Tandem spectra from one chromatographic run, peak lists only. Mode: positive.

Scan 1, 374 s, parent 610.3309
ions <- data.frame(mz_array = c(92.0543, 122.0642, 130.0527, 137.0972, 137.1325, 140.0727, 149.1320, 150.1371, 151.1492, 155.0940, 158.0842, 159.0870, 170.1224, 170.9965, 176.0911, 178.0973, 184.0721, 196.1216, 208.9554, 246.9601, 261.1157, 274.0641, 276.0649, 294.0741, 337.2705, 338.2798, 399.3132, 410.7518, 455.1833, 457.2330, 471.1982, 473.1987, 481.2233, 502.0045, 503.1931, 538.2858),
  intensity_array = c(4, 14, 5, 4, 5, 6, 7, 4, 4, 4, 6, 4, 4, 4, 21, 4, 7, 4, 5, 4, 3, 6, 6, 9, 100, 16, 5, 4, 4, 4, 6, 17, 4, 4, 4, 5))

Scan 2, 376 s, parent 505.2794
ions <- data.frame(mz_array = c(91.0579, 93.0730, 95.0909, 104.1107, 105.1173, 107.0891, 119.0911, 129.0622, 131.0894, 132.0957, 133.1060, 136.1230, 147.1178, 149.1323, 177.1647, 184.0721, 185.1344, 187.1482, 203.1815, 204.1845, 269.2280, 270.2253, 288.2364, 330.2732, 331.2816, 335.2555, 337.2740, 361.2726, 362.2764, 363.2784, 445.2311, 446.2345, 473.1906, 474.2027, 494.3264, 502.3117),
  intensity_array = c(3, 4, 4, 12, 5, 4, 8, 4, 7, 4, 6, 3, 4, 4, 3, 14, 3, 3, 18, 4, 8, 4, 3, 3, 4, 3, 15, 100, 49, 7, 24, 7, 10, 6, 6, 4))

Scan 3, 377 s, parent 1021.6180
ions <- data.frame(mz_array = c(104.1121, 184.0746, 185.0768, 502.3266, 504.3051, 505.3112, 520.3386, 521.3425, 522.3447, 542.3199, 543.3239),
  intensity_array = c(4, 66, 3, 3, 8, 3, 100, 25, 5, 18, 5))

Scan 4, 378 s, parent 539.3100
ions <- data.frame(mz_array = c(86.1018, 104.1109, 146.9835, 184.0737, 240.0991, 337.2711, 338.2749, 359.2537, 371.1780, 473.1954, 483.2449, 484.2478, 502.2567, 503.1839, 539.3071),
  intensity_array = c(4, 13, 55, 20, 16, 50, 5, 8, 3, 3, 100, 7, 3, 3, 8))

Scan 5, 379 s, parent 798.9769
ions <- data.frame(mz_array = c(104.1103, 184.0749, 185.0790, 233.1367, 240.1289, 338.2768, 406.0966, 482.3168, 483.2196, 483.2532, 484.2495, 504.2820, 507.2383, 516.3013, 520.3340, 521.3300, 542.3204, 543.2917, 543.3312, 544.3406, 545.3070, 545.3420, 548.2562, 566.3140, 567.3223, 568.3358, 569.3387, 612.1611),
  intensity_array = c(16, 100, 7, 3, 3, 4, 3, 6, 4, 9, 4, 3, 4, 4, 46, 5, 43, 5, 9, 54, 9, 11, 8, 26, 7, 10, 4, 3))

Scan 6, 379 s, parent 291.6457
ions <- data.frame(mz_array = c(86.1009, 91.0575, 93.0741, 98.9876, 104.1101, 112.9973, 125.0017, 131.0028, 131.0899, 136.9283, 141.0249, 149.0116, 154.9409, 155.0446, 162.9499, 166.0633, 167.0254, 172.9543, 180.9568, 181.0276, 184.0739, 185.0778, 189.0475, 190.9633, 192.9562, 198.9676, 202.0488, 216.9782, 217.9852, 228.9754, 229.0772, 240.0981, 241.0748, 244.0249, 258.0405, 281.1082),
  intensity_array = c(14, 4, 3, 3, 26, 6, 46, 6, 3, 3, 4, 7, 3, 3, 9, 6, 4, 3, 11, 12, 100, 6, 4, 15, 3, 10, 3, 44, 5, 4, 4, 30, 4, 3, 3, 4))

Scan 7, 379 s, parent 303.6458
ions <- data.frame(mz_array = c(86.1020, 91.0590, 93.0768, 98.9920, 104.1107, 125.0025, 136.9310, 149.0167, 151.0424, 154.9388, 162.9482, 166.0674, 172.9508, 180.9595, 181.0294, 184.0746, 185.0774, 188.0325, 190.9638, 198.2256, 198.9666, 205.0465, 209.0462, 210.9701, 216.9791, 217.9836, 227.0626, 227.0921, 228.9803, 229.9843, 240.0991, 241.0824, 242.1040, 246.9907, 258.0406, 267.0866),
  intensity_array = c(12, 6, 5, 6, 21, 41, 8, 4, 5, 4, 10, 5, 7, 7, 18, 100, 8, 4, 31, 4, 12, 6, 5, 9, 34, 4, 4, 4, 19, 4, 28, 5, 4, 9, 7, 5))

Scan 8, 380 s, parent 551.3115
ions <- data.frame(mz_array = c(104.1108, 129.0587, 146.9798, 164.0071, 184.0330, 184.0736, 185.0760, 186.0800, 198.0169, 228.9709, 240.0995, 258.1143, 260.0541, 320.1756, 335.1564, 337.2692, 338.2723, 385.2814, 394.0207, 417.2256, 453.9764, 457.1674, 457.2345, 459.1628, 473.1713, 473.2130, 474.1896, 483.2500, 497.1515, 502.2372, 502.2713, 505.2251, 506.2320, 526.3423, 530.7718, 542.3238),
  intensity_array = c(40, 6, 19, 9, 4, 100, 15, 8, 6, 4, 26, 5, 5, 4, 4, 25, 9, 7, 4, 4, 5, 4, 4, 4, 11, 4, 8, 10, 4, 4, 6, 13, 9, 4, 4, 7))

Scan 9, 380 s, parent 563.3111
ions <- data.frame(mz_array = c(104.1131, 146.9834, 164.9905, 184.0742, 203.1828, 240.0989, 337.2734, 338.2755, 361.2701, 362.2722, 383.2543, 455.1831, 467.2050, 473.1957, 474.1958, 475.1982, 478.3001, 507.2452, 508.2507, 516.2375, 534.2422),
  intensity_array = c(6, 48, 2, 23, 3, 8, 6, 2, 17, 2, 20, 3, 2, 33, 8, 3, 3, 100, 12, 5, 3))

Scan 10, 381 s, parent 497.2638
ions <- data.frame(mz_array = c(104.1107, 120.9693, 145.9989, 184.0741, 185.0752, 195.0033, 337.2005, 337.2731, 338.2710, 439.2208, 455.1809, 457.2292, 458.2344, 473.1948, 474.1984, 494.3239, 495.3305),
  intensity_array = c(8, 3, 2, 25, 2, 3, 2, 18, 2, 12, 5, 100, 5, 45, 11, 5, 3))

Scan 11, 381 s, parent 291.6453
ions <- data.frame(mz_array = c(86.1034, 104.1114, 116.9892, 119.0911, 123.0166, 125.0027, 136.9322, 154.9431, 162.9462, 167.0188, 172.9531, 173.0439, 181.0198, 184.0742, 185.0267, 185.0776, 190.9641, 198.9692, 200.0203, 201.0432, 208.9738, 210.1922, 210.9651, 211.0649, 213.0001, 216.9790, 228.9746, 240.0975, 241.0734, 242.9556, 246.9855, 252.9353, 258.0182, 263.0896, 266.9577, 289.1547),
  intensity_array = c(13, 28, 9, 7, 8, 35, 8, 5, 7, 6, 18, 5, 10, 100, 6, 7, 13, 8, 12, 6, 7, 6, 8, 5, 7, 15, 6, 31, 8, 5, 6, 8, 6, 5, 5, 5))

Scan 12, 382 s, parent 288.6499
ions <- data.frame(mz_array = c(86.1012, 104.1118, 125.0029, 131.0045, 135.1188, 136.9315, 140.9855, 143.0015, 149.0126, 156.9906, 163.0171, 181.0272, 184.0747, 185.0289, 185.0742, 188.9263, 190.9623, 193.0759, 195.0267, 196.9294, 206.9312, 214.9393, 221.0257, 237.9896, 240.0985, 240.9549, 241.1004, 252.9553, 254.0021, 256.0026, 256.0960, 270.9699, 272.9822, 274.0080, 274.9875, 276.0256),
  intensity_array = c(12, 29, 48, 10, 8, 8, 11, 9, 10, 8, 10, 17, 100, 7, 7, 12, 7, 8, 7, 8, 9, 19, 7, 14, 35, 7, 8, 16, 14, 47, 7, 9, 12, 27, 10, 7))

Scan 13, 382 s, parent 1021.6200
ions <- data.frame(mz_array = c(104.1107, 184.0744, 502.3254, 520.3364, 521.3396, 522.3427, 542.3185, 543.3218, 544.3306),
  intensity_array = c(4, 5, 2, 100, 28, 5, 17, 5, 3))

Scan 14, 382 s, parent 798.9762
ions <- data.frame(mz_array = c(104.1107, 105.1132, 483.2437, 502.3257, 520.3367, 521.3369, 539.3087, 539.8099, 540.3088, 542.3176, 543.3221, 544.3337, 798.9755),
  intensity_array = c(58, 2, 7, 2, 42, 11, 18, 8, 2, 100, 23, 6, 61))

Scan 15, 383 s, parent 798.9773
ions <- data.frame(mz_array = c(104.1107, 105.1130, 184.0733, 483.2451, 484.2480, 502.3227, 520.3348, 521.3416, 522.3394, 534.3497, 539.3137, 539.8117, 542.3184, 543.3212, 544.3328, 545.3397, 566.3182, 568.3362, 798.9844),
  intensity_array = c(75, 4, 9, 10, 2, 4, 51, 8, 3, 2, 5, 3, 100, 24, 13, 5, 12, 6, 14))

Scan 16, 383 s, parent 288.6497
ions <- data.frame(mz_array = c(81.0758, 86.1003, 91.0586, 104.1124, 105.0737, 112.9979, 125.0035, 128.9892, 138.9871, 143.0000, 151.0116, 153.9935, 154.9999, 164.9878, 181.0270, 184.0737, 188.9240, 190.9658, 198.9657, 199.9358, 214.9406, 216.9781, 228.9752, 231.9286, 232.9494, 237.9915, 240.0956, 252.9563, 254.0074, 256.0039, 256.0903, 258.1105, 259.9947, 270.9677, 272.9991, 274.0082),
  intensity_array = c(8, 11, 7, 31, 7, 6, 31, 8, 9, 10, 7, 6, 6, 7, 26, 100, 12, 10, 13, 9, 30, 24, 12, 8, 7, 13, 44, 7, 7, 32, 9, 7, 11, 10, 8, 13))

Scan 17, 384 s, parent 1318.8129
ions <- data.frame(mz_array = c(104.1103, 105.1126, 207.2073, 520.2787, 520.3368, 521.3334, 522.3456, 542.3231, 543.3289, 544.3383, 545.3399, 566.3212, 567.3319, 568.3472, 590.3133, 1039.6808, 1040.6875, 1061.6637, 1062.6696, 1063.6541, 1064.6970, 1085.6523, 1087.6921, 1088.6635, 1089.7100),
  intensity_array = c(35, 7, 8, 7, 100, 27, 11, 26, 11, 34, 9, 7, 10, 13, 14, 20, 8, 17, 9, 12, 8, 6, 7, 11, 6))

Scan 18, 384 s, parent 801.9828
ions <- data.frame(mz_array = c(104.1104, 184.0718, 483.2426, 484.2485, 502.3274, 520.3390, 521.3411, 542.3188, 543.3215, 544.3345, 545.3453, 566.3225, 567.3232, 568.3289, 569.3481, 590.3152, 798.9724, 799.4824, 799.9862),
  intensity_array = c(41, 10, 5, 3, 4, 59, 14, 100, 28, 25, 9, 18, 5, 9, 3, 3, 5, 7, 3))

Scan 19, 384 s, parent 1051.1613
ions <- data.frame(mz_array = c(104.1104, 478.2830, 479.2900, 483.2545, 520.3384, 521.2823, 521.3411, 522.3402, 523.3339, 526.2859, 542.3168, 543.3185, 544.3353, 545.3405, 546.3533, 566.3175, 567.3146, 568.3312, 569.3371, 570.3338, 590.3165, 591.3265, 1039.6609, 1040.6787),
  intensity_array = c(12, 4, 2, 4, 100, 3, 36, 9, 3, 5, 29, 18, 31, 14, 4, 6, 5, 11, 9, 3, 3, 4, 5, 3))

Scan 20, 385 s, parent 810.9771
ions <- data.frame(mz_array = c(104.1115, 105.1148, 184.0733, 258.1084, 313.2608, 333.1722, 455.9863, 483.2498, 484.2582, 501.2661, 507.2506, 520.3368, 521.2971, 521.3427, 542.2216, 542.3173, 543.3218, 544.3392, 546.3484, 562.2849, 566.3167, 567.3172, 568.3450, 693.1697, 711.4570),
  intensity_array = c(86, 6, 10, 5, 6, 6, 5, 10, 14, 7, 10, 63, 8, 17, 6, 100, 14, 21, 9, 6, 42, 8, 11, 6, 6))

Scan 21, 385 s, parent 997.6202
ions <- data.frame(mz_array = c(104.1106, 184.0758, 483.2422, 502.3275, 520.3370, 521.3378, 522.3416, 542.3187, 543.3242, 544.3368, 545.3434, 546.3463, 566.3180),
  intensity_array = c(13, 14, 6, 2, 100, 26, 3, 53, 17, 42, 15, 2, 3))

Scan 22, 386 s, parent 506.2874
ions <- data.frame(mz_array = c(86.1005, 104.1110, 105.1156, 184.0745, 185.0782, 258.1105, 313.2714, 314.2761, 337.2722, 431.1888, 449.1966, 450.1957, 467.2038, 490.3283),
  intensity_array = c(3, 34, 4, 100, 5, 3, 12, 3, 10, 3, 8, 2, 6, 3))

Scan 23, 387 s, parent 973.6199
ions <- data.frame(mz_array = c(104.1095, 184.0751, 313.2641, 494.3208, 496.3401, 497.3334, 518.3156, 519.3275, 520.3375, 521.3428, 522.3373, 524.2689, 530.3240, 542.3216, 543.3273, 566.3261, 731.4054),
  intensity_array = c(8, 33, 2, 2, 3, 3, 8, 3, 100, 28, 7, 2, 2, 9, 2, 2, 2))

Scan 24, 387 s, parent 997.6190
ions <- data.frame(mz_array = c(104.1117, 105.1149, 120.0860, 135.0030, 184.0740, 187.1130, 313.2569, 459.2310, 478.2923, 483.2487, 484.2363, 488.3065, 494.3273, 496.3311, 502.3288, 508.3475, 518.3152, 519.3231, 520.2230, 520.2776, 520.3397, 521.3410, 522.2577, 522.3376, 524.2733, 530.3171, 542.3200, 543.3177, 544.2631, 544.3367, 545.3380, 566.3118, 590.3096, 591.3406, 592.3062, 609.2491),
  intensity_array = c(22, 3, 3, 3, 28, 6, 6, 4, 3, 9, 3, 3, 3, 16, 4, 5, 33, 12, 4, 3, 100, 40, 3, 9, 4, 7, 71, 21, 4, 40, 17, 5, 6, 3, 4, 3))

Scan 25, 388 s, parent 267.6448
ions <- data.frame(mz_array = c(86.1018, 98.9878, 104.1112, 112.9969, 125.0028, 126.0089, 131.0037, 136.9319, 141.0355, 149.0131, 151.0188, 154.9382, 162.9444, 166.0663, 167.0276, 172.9551, 180.9592, 181.0272, 184.0747, 185.0768, 190.9636, 198.9673, 208.9742, 210.9672, 216.9778, 217.9857, 218.9830, 228.9801, 232.9726, 233.1046, 234.9877, 240.0280, 240.1001, 258.0392),
  intensity_array = c(9, 8, 24, 9, 43, 3, 3, 4, 2, 5, 2, 4, 4, 2, 3, 11, 7, 15, 100, 7, 29, 15, 5, 2, 31, 6, 3, 7, 2, 3, 5, 2, 21, 5))

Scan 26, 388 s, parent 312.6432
ions <- data.frame(mz_array = c(81.0746, 86.1024, 98.9905, 104.1110, 107.0208, 112.9987, 116.9878, 125.0028, 131.0028, 136.9304, 140.0334, 149.0122, 154.9435, 162.9513, 170.9341, 172.9552, 180.9550, 181.0260, 184.0750, 185.0764, 186.0776, 190.9628, 192.9533, 198.9698, 208.9750, 210.0876, 216.9767, 228.9815, 239.1634, 240.0012, 240.0998, 241.1029, 246.9888, 258.0080, 276.0097, 295.1915),
  intensity_array = c(5, 14, 9, 25, 5, 5, 5, 24, 10, 10, 5, 16, 8, 5, 4, 11, 6, 33, 100, 8, 5, 45, 4, 7, 7, 5, 23, 30, 4, 7, 58, 7, 12, 9, 5, 13))

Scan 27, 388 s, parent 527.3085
ions <- data.frame(mz_array = c(86.1018, 104.1107, 105.1137, 146.9846, 164.0118, 181.0271, 184.0745, 185.0737, 240.0996, 241.0974, 282.0115, 300.0156, 313.2758, 314.2701, 337.2720, 385.2718, 387.2894, 459.2501, 469.2694, 471.2474, 473.1931, 474.2001, 478.2563, 478.3268, 479.3305, 483.2435, 496.2408, 496.3317, 497.3362, 497.7817, 499.2105, 502.3246, 503.3270, 518.3292, 519.3271, 527.3043),
  intensity_array = c(8, 100, 9, 14, 5, 5, 79, 5, 56, 5, 3, 5, 29, 10, 14, 15, 9, 9, 5, 21, 17, 4, 4, 6, 5, 16, 5, 5, 4, 3, 3, 15, 4, 6, 4, 11))

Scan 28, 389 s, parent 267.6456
ions <- data.frame(mz_array = c(86.1021, 98.9891, 104.1115, 105.1172, 112.9934, 118.9229, 125.0034, 131.0034, 136.9336, 149.0153, 150.0396, 154.9444, 159.0292, 162.9498, 163.9590, 166.0636, 167.0236, 172.9555, 180.9572, 181.0266, 184.0742, 185.0741, 190.9639, 198.9650, 201.1157, 208.9683, 210.9720, 216.9780, 217.9859, 220.9632, 228.9808, 234.9870, 240.0991, 243.1244, 246.9930, 258.0402),
  intensity_array = c(15, 4, 16, 3, 6, 3, 43, 3, 11, 8, 4, 5, 2, 7, 2, 4, 4, 15, 7, 17, 100, 8, 25, 11, 2, 2, 2, 26, 5, 2, 4, 3, 24, 2, 3, 4))

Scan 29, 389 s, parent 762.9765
ions <- data.frame(mz_array = c(104.1103, 184.0748, 313.2714, 438.1871, 459.2466, 496.3383, 497.3442, 498.3512, 515.3235, 518.3210, 519.3253, 520.3339, 521.3425, 542.3206, 544.3314, 762.9869),
  intensity_array = c(14, 31, 2, 2, 16, 23, 5, 2, 2, 100, 20, 10, 2, 4, 2, 8))

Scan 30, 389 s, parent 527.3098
ions <- data.frame(mz_array = c(95.0897, 104.1103, 105.1139, 146.9832, 184.0751, 185.0761, 195.0046, 212.0568, 216.0651, 240.0973, 241.0989, 254.9619, 313.2718, 314.2785, 337.2697, 338.2811, 363.2856, 385.2696, 387.2932, 388.2972, 459.2475, 469.2639, 471.2477, 473.1964, 478.2601, 478.3241, 481.2306, 483.2432, 496.2531, 496.3500, 497.3407, 502.2696, 502.3286, 503.3174, 518.3206, 527.3101),
  intensity_array = c(5, 100, 7, 14, 72, 4, 5, 6, 5, 38, 5, 5, 48, 4, 12, 8, 5, 19, 9, 4, 9, 27, 19, 10, 7, 6, 5, 10, 4, 8, 4, 5, 7, 6, 9, 10))

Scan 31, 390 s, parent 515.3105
ions <- data.frame(mz_array = c(86.1012, 104.1107, 146.9837, 164.9928, 184.0750, 239.2381, 240.0994, 313.2721, 314.2756, 335.2565, 459.2457, 460.2492),
  intensity_array = c(6, 9, 83, 5, 15, 2, 13, 67, 5, 3, 100, 6))

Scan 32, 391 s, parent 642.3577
ions <- data.frame(mz_array = c(94.0745, 95.0497, 106.0700, 110.0633, 122.0637, 123.0683, 124.0784, 134.0643, 140.0729, 146.9796, 152.0732, 153.0789, 170.0812, 179.0504, 184.0766, 188.0919, 206.0990, 220.0346, 221.0441, 268.0600, 276.0529, 294.0719, 313.2704, 339.2875, 340.2923, 341.2870, 540.3206, 541.3326, 558.3137, 559.3182, 560.3221, 570.3109, 588.3088, 588.3427, 589.3201, 624.3486),
  intensity_array = c(4, 2, 3, 3, 13, 2, 2, 6, 10, 2, 38, 3, 6, 2, 5, 59, 5, 19, 2, 2, 3, 11, 3, 100, 25, 2, 9, 3, 22, 10, 3, 4, 3, 3, 2, 2))

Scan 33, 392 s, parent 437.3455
ions <- data.frame(mz_array = c(93.0751, 95.0920, 98.0608, 105.0720, 107.0900, 109.1055, 112.0891, 114.1104, 115.0927, 116.0744, 119.0890, 121.0952, 130.0990, 133.1034, 137.1344, 140.0851, 141.0670, 157.1079, 158.0943, 159.0963, 175.1206, 176.1225, 178.1660, 263.2397, 277.1489, 313.2575, 332.2977, 334.3020, 377.3132, 378.2987, 379.2485, 379.2982, 419.3317, 420.3204, 421.3233, 437.3463),
  intensity_array = c(3, 12, 4, 3, 11, 8, 27, 4, 11, 48, 3, 3, 13, 11, 3, 4, 5, 6, 95, 5, 85, 7, 4, 3, 3, 3, 5, 3, 6, 29, 3, 6, 5, 13, 4, 100))

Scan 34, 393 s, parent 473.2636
ions <- data.frame(mz_array = c(120.9701, 195.0036, 308.9427, 313.2735, 314.2761, 353.2675, 364.9704, 415.2207, 433.2311, 434.2348, 449.1961, 467.2083),
  intensity_array = c(3, 4, 2, 21, 3, 3, 3, 12, 100, 6, 10, 8))

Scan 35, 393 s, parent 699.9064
ions <- data.frame(mz_array = c(104.1130, 105.1137, 112.1235, 124.0156, 155.0105, 155.0789, 184.0717, 216.0604, 282.2759, 313.2234, 313.2716, 314.2760, 315.2733, 393.2430, 394.2342, 436.2806, 437.3011, 454.2913, 455.2930, 456.2254, 456.2923, 458.2427, 467.2263, 476.1957, 476.2740, 518.3210, 519.3074, 554.2012, 572.2155, 698.3846),
  intensity_array = c(3, 4, 3, 3, 6, 3, 9, 18, 7, 3, 88, 26, 6, 7, 4, 17, 4, 100, 30, 3, 5, 3, 3, 3, 16, 3, 3, 4, 3, 2))

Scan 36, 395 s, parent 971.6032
ions <- data.frame(mz_array = c(104.1117, 184.0740, 459.2496, 460.2467, 496.3376, 497.3400, 518.3195, 519.3230, 520.3311),
  intensity_array = c(12, 3, 9, 4, 33, 7, 100, 26, 8))

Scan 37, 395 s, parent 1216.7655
ions <- data.frame(mz_array = c(104.0819, 104.1109, 496.3394, 497.2641, 497.3438, 498.3449, 518.3185, 991.6777, 992.6804, 993.6805, 1013.6627),
  intensity_array = c(3, 7, 100, 2, 15, 8, 5, 26, 16, 5, 4))

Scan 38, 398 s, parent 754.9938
ions <- data.frame(mz_array = c(104.1107, 184.0733, 459.2451, 460.2479, 478.3246, 496.3361, 497.3393, 498.3429, 518.3185, 519.3214, 520.3231),
  intensity_array = c(20, 10, 15, 3, 4, 100, 27, 7, 93, 26, 5))

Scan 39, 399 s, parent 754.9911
ions <- data.frame(mz_array = c(104.1111, 184.0749, 459.2450, 460.2481, 478.3223, 496.3373, 497.3393, 498.3439, 518.3193, 519.3223, 520.3251, 522.3507),
  intensity_array = c(23, 14, 7, 2, 2, 100, 22, 5, 78, 17, 6, 5))

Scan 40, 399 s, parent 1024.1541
ions <- data.frame(mz_array = c(104.1115, 184.0748, 496.3366, 497.3401, 498.3407, 518.3176, 519.3220, 520.3264, 522.3472, 523.3493, 544.3344, 545.3392, 546.3497, 1013.6643, 1014.6507, 1019.6933, 1020.6863),
  intensity_array = c(7, 5, 40, 10, 4, 100, 24, 5, 9, 3, 7, 2, 3, 4, 4, 7, 3))

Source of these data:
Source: Mus musculus
MS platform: maXis 4G
Treatment: PLT bile acid gavage
Extract: methanol-water (7:3)
Material: duodenum
Study: Bile acids gavage experiment
Repository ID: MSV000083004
